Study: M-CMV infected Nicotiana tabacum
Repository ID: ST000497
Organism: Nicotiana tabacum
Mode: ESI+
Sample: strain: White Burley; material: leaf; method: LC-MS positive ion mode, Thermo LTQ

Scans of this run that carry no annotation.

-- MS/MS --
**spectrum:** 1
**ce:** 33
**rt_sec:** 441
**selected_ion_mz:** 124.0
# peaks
[106.9,100];
[123.9,59];
[67.8,7];
[105.8,3]

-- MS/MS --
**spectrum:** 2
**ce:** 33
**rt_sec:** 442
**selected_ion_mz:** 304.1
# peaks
[286.8,100];
[199.1,17];
[286.0,8];
[198.5,2]

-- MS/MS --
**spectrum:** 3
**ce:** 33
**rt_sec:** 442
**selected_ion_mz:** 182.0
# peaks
[134.0,100];
[133.0,54];
[135.0,45];
[163.8,23];
[163.1,9];
[136.0,7];
[162.0,4];
[165.0,4]

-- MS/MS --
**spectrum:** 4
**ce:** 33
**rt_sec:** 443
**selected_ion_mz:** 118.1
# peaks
[117.9,100];
[99.9,6];
[71.9,4];
[100.9,3];
[85.0,2];
[98.8,2];
[74.0,2];
[74.9,2];
[72.8,1];
[88.9,1];
[84.1,1];
[86.0,1];
[61.0,1];
[91.0,1];
[90.0,1];
[87.0,1]

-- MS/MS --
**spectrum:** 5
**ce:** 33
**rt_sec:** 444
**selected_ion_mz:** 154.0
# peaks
[135.8,100];
[134.9,11];
[154.0,4];
[124.8,4];
[136.9,4];
[107.0,4];
[125.8,3];
[109.0,3]

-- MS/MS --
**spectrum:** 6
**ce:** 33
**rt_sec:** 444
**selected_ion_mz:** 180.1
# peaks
[162.9,100];
[134.0,88];
[133.0,73];
[135.0,30];
[161.9,19];
[160.8,12];
[131.9,11];
[151.0,7];
[152.1,4];
[122.9,4];
[180.1,4];
[135.9,3]

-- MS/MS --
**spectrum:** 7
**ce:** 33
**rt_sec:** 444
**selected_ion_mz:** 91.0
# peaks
[91.0,100];
[72.8,9];
[62.9,1]

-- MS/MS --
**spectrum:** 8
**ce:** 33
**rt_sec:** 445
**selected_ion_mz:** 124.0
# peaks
[107.0,100];
[123.8,52];
[67.9,7];
[106.1,5];
[94.9,2]

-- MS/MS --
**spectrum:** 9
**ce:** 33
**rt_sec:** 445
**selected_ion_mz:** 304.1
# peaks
[286.9,100];
[199.1,20];
[285.2,3]

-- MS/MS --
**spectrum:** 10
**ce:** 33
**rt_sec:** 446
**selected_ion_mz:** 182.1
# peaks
[134.0,100];
[133.0,49];
[135.0,40];
[164.0,23];
[163.2,9];
[136.0,7];
[165.0,5];
[162.0,3];
[105.0,2]

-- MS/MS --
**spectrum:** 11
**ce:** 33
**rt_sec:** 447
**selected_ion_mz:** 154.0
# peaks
[135.8,100];
[134.9,11];
[124.9,4];
[137.0,4];
[154.0,4];
[107.0,4];
[109.0,3];
[125.8,3]

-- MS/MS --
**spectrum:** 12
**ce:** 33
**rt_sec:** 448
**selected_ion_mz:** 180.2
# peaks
[134.1,100];
[163.1,88];
[133.0,75];
[135.1,29];
[162.0,17];
[160.9,10];
[132.0,8];
[151.0,4];
[122.9,3];
[180.2,2];
[136.0,2]

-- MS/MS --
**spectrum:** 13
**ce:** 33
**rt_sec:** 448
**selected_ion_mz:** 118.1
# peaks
[117.9,100];
[100.0,6];
[71.8,4];
[101.0,3];
[84.8,2];
[74.9,2];
[73.9,2];
[98.9,1];
[90.0,1];
[91.0,1];
[86.0,1]

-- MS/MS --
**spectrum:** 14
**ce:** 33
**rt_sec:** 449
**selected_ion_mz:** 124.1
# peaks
[106.9,100];
[124.0,55];
[106.3,8];
[68.0,7]

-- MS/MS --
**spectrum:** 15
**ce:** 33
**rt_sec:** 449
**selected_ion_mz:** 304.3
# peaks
[286.9,100];
[199.0,17];
[285.6,4]

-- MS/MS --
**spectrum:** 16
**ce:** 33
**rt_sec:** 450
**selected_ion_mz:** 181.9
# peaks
[134.0,100];
[133.0,49];
[135.1,39];
[163.9,22];
[163.1,9];
[136.1,6];
[165.0,3];
[161.9,3]

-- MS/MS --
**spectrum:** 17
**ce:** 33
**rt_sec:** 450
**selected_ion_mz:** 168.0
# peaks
[149.9,100];
[151.0,81];
[149.1,47];
[121.0,37];
[122.1,20];
[139.9,17];
[138.9,12];
[123.1,7];
[131.9,5];
[168.1,4];
[131.0,4];
[125.0,4];
[136.1,3];
[135.2,3];
[129.9,2];
[107.0,2];
[133.0,2];
[141.0,2]
